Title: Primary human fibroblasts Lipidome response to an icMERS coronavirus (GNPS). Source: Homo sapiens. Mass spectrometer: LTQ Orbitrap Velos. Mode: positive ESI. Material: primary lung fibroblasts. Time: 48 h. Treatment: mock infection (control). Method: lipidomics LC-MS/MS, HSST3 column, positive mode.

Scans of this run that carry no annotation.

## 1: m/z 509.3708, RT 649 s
492.3492 100
491.4141 71
118.0750 32
451.3299 31
449.3192 30
477.3474 21
223.1477 9
435.3279 8
453.3134 8
393.3616 7

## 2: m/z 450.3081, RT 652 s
392.2535 100
308.1966 50
374.2437 37
377.2611 4

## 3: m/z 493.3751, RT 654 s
392.3026 100
102.0660 59
476.2790 33
475.3833 27
448.3825 18
435.4260 17
417.4282 14
433.3391 12
374.2892 8
380.3221 8

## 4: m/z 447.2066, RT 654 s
447.2052 100
353.1875 46
391.1431 24
165.0311 8
297.1250 6
241.0621 3

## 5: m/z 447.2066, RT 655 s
391.1852 100
353.2831 69
431.1696 14
429.3815 9

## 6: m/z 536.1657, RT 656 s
299.0615 100
281.0508 55
149.0447 51
415.0360 44
344.9758 20
359.0281 15
167.0552 15
223.0631 10
221.0839 10
341.0173 8

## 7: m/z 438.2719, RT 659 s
421.2286 100
338.2575 25
393.3195 23
298.2265 6

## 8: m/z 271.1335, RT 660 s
271.1356 100
253.1727 67
243.1775 21
149.0242 20
225.2325 17
215.1687 17
227.1695 14
235.1821 13
201.2330 9
213.2509 7

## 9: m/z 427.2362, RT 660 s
140.1069 100
341.0656 16
427.2326 13
111.0441 12
359.0754 11
193.0493 11
185.1175 9
203.1274 8
129.0547 8
217.0856 7

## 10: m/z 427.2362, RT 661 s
410.3540 100
409.3526 97
269.2364 90
315.2785 52
140.0546 46
341.1132 30
185.1526 20
287.3180 17
395.3259 16
367.3614 15

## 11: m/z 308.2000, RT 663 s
207.1124 100
308.1971 86
224.1391 75
102.0914 10
140.1433 10
290.1883 7
270.7224 6
123.0552 5
123.1169 4

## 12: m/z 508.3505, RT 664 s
223.1327 100
490.9454 49
135.0803 32
175.9471 18
489.9563 17
173.0964 13
462.9353 12
345.0115 12
242.9335 10
396.2732 10

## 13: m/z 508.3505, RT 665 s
491.3442 100
490.3505 16
223.0911 14
450.3964 5

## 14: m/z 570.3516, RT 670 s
216.1227 100
356.2303 86
123.1168 34
202.1070 22
570.3502 19
140.1068 13
159.0651 10
155.1303 6
176.0916 5
242.1385 5

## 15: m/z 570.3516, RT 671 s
356.2835 100
216.1340 42
552.5481 8
357.2838 8
438.4493 7
553.4080 6
298.2309 5
216.9444 4

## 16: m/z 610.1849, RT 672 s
355.0694 100
285.0093 26
221.0839 25
299.0614 22
239.0945 16
149.0447 15
281.0508 13
415.0359 10
400.9843 10
418.9951 7

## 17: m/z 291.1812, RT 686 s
235.0642 100
273.1950 88
221.1631 61
179.0398 24
169.1070 18
249.1743 18
245.1947 14
274.1037 11
259.1670 10
193.0545 10

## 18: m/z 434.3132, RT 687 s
416.3044 100
417.3182 58
376.3485 57
323.0826 45
321.0293 23
322.3019 21
374.2749 20
350.2793 16
324.9333 15
399.3558 14

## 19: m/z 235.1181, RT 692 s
217.2172 100
179.1049 16
165.0860 14
151.0328 14
135.1104 12
97.1258 11
118.1234 9
149.1360 8
189.1604 8
175.1612 7

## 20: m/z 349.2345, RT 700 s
331.2549 100
199.1729 33
149.0709 19
332.2093 16
303.3460 13
313.3180 12
291.3214 11
317.2333 10
293.2361 8
321.1794 8

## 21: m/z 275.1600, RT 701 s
257.1506 100
275.1588 55
233.1696 38
229.1372 34
219.1322 33
247.0949 16
205.1384 13
258.1777 12
191.1685 12
217.1403 10

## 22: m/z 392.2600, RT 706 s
308.1974 100
374.2435 59
307.1845 49
306.1813 17

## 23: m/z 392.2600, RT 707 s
374.2751 100
307.2087 40
308.1964 30
306.2473 12
289.1992 5

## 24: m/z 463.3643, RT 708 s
446.2622 100
445.4008 87
376.3547 83
454.8635 20
405.4170 20
418.4588 15
403.2857 15
427.4701 11
407.2798 11
431.3275 11

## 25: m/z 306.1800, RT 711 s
288.2170 100
223.0714 65
222.0985 53
289.1693 24
287.2822 21
231.2611 14
250.1750 11
246.2080 11
260.2137 10
193.2014 8

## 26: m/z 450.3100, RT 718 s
392.2937 100
432.4131 78
348.3445 24
433.3979 10
391.4503 10
366.2736 9
377.3569 9
394.2135 8
390.3409 7
418.3053 7

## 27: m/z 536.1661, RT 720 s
299.0615 100
149.0447 62
281.0509 59
344.9760 34
415.0360 21
167.0553 19
359.0285 14
221.0840 11
223.0632 9
341.0177 7

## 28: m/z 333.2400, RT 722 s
315.1867 100
333.2379 45
273.1659 19
255.1119 8
275.1745 8
287.2553 8
233.1676 8
297.2678 7
277.2206 7
211.0861 6

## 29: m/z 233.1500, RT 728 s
215.0804 100
135.0237 93
177.0820 65
149.0302 50
205.1188 47
163.0891 43
191.0749 34
189.2220 20
123.0756 17
137.1021 15

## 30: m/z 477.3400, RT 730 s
390.3073 100
459.4027 25
460.3014 18
102.0991 10
376.3989 7
419.3095 7
365.3342 7
468.8748 6
417.3553 5

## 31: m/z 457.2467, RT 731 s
439.3233 100
440.3674 49
397.3396 39
399.3144 24
425.3773 21
383.3134 19
325.3307 19
438.4600 17
381.3883 15
369.2752 13

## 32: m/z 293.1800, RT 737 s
275.2429 100
109.1039 57
127.0721 44
237.1645 38
149.0539 28
233.2105 15
257.2242 14
247.3016 12
209.2375 10
265.2553 10

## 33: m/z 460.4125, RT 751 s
460.4115 100
140.1433 13
348.2870 10
321.2760 6
347.2917 2

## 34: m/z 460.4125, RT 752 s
348.3068 100
321.2867 31
140.0986 8
347.3615 7
348.9611 5

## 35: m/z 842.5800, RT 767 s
133.0858 100
277.2159 43
233.1895 41
278.2190 36
234.1928 31
134.0891 24
121.0647 20
177.1117 20
147.0802 18
165.0907 18

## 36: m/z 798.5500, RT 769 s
133.0858 100
233.1895 69
234.1929 49
278.2192 42
277.2160 42
121.0646 39
147.0803 30
134.0891 23
165.0907 20
279.2221 17

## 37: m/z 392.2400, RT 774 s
307.2162 100
308.2045 51
306.2446 32
374.2793 10
309.2136 7
363.2668 6

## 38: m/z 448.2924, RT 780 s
140.1432 100
390.2381 23
309.2747 18
336.2870 14
306.1793 13
363.9176 5
149.0953 4

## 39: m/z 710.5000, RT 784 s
133.0857 100
277.2159 41
278.2189 40
233.1893 32
134.0890 29
234.1929 26
279.2218 22
165.0907 21
177.1119 20
121.0649 16

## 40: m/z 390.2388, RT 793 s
306.2359 100
307.1728 19
362.2868 5

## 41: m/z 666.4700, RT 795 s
133.0857 100
564.3723 47
278.2189 44
277.2156 40
582.3824 39
134.0890 30
233.1894 29
279.2222 27
234.1927 27
165.0906 20

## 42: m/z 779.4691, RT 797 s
761.5067 100
762.5311 99
719.3435 50
770.7872 37
735.4468 34
721.6416 33
591.3999 28
747.5231 26
751.7336 24
594.7172 24

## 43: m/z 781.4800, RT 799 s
764.6064 100
763.6840 69
694.6331 30
737.8533 25
762.9761 20
772.8270 19
723.5968 15
718.5370 14
665.5186 14
735.7738 12

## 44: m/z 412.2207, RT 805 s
355.1500 100
412.2206 87
356.1580 80
313.1520 21
369.2145 5
257.0893 4

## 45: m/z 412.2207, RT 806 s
356.1579 100
355.1872 32
412.2222 27
369.2216 15
395.3231 10
313.1519 10
394.3020 8

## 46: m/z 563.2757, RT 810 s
102.1276 100
140.1431 75
105.0702 74
133.0857 66
123.1172 53
123.0798 51
121.1012 51
227.1988 48
95.0855 36
106.8816 33

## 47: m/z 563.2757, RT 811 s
545.3998 100
505.4072 49
554.0765 37
544.5336 36
503.4154 28
554.8929 27
475.2376 25
451.4107 24
527.4794 21
450.4492 20

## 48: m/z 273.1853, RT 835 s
255.1874 100
273.1814 26
149.1139 9
217.2155 9
245.2205 5
203.0353 5
215.2024 4

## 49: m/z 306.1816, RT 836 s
223.1315 100
222.1536 53
288.2134 15
184.2010 14
183.1400 13
287.3470 7
250.2224 6
289.0987 4

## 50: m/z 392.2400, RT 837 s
307.2170 100
308.1925 43
306.2332 29
374.3044 8
363.3026 7
309.1932 5

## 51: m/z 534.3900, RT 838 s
133.0858 100
517.3632 67
405.2382 54
278.2194 41
279.2226 36
134.0891 36
404.2351 34
277.2164 32
165.0908 31
177.1118 30

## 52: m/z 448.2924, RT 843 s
227.2000 100
133.0854 25
390.2409 25
279.2295 24
306.1839 19
387.3223 13
106.8848 10
210.1469 10
121.0647 7
177.1101 7

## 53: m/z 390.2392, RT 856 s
306.2008 100
307.1541 18
362.2674 5

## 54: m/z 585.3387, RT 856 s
216.1228 100
371.2174 74
585.3380 38
123.1168 34
324.2169 12
202.1071 11
176.0916 5
331.1861 5
242.1384 5
397.2329 4

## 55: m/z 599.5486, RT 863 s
487.4785 100
460.4603 60
486.5588 12
348.2770 5

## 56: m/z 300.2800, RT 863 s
300.2776 100
140.1434 35
263.7331 15
291.7644 2

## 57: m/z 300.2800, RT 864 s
140.1036 100
263.7442 76
291.8817 29
244.1002 7
282.2524 6
283.2108 5
141.0047 4

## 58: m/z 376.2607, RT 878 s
358.3066 100
293.2021 19
302.2977 11
359.1755 9
340.3259 7
98.1095 7
341.3189 5
357.4048 5

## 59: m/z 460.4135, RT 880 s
348.3059 100
321.2933 36
442.3555 31
443.3094 18
404.2677 17
140.0781 9
347.3735 6

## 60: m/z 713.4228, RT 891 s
216.1229 100
713.4224 34
298.2014 23
499.3013 18
123.1169 13
242.1386 6
159.0652 5
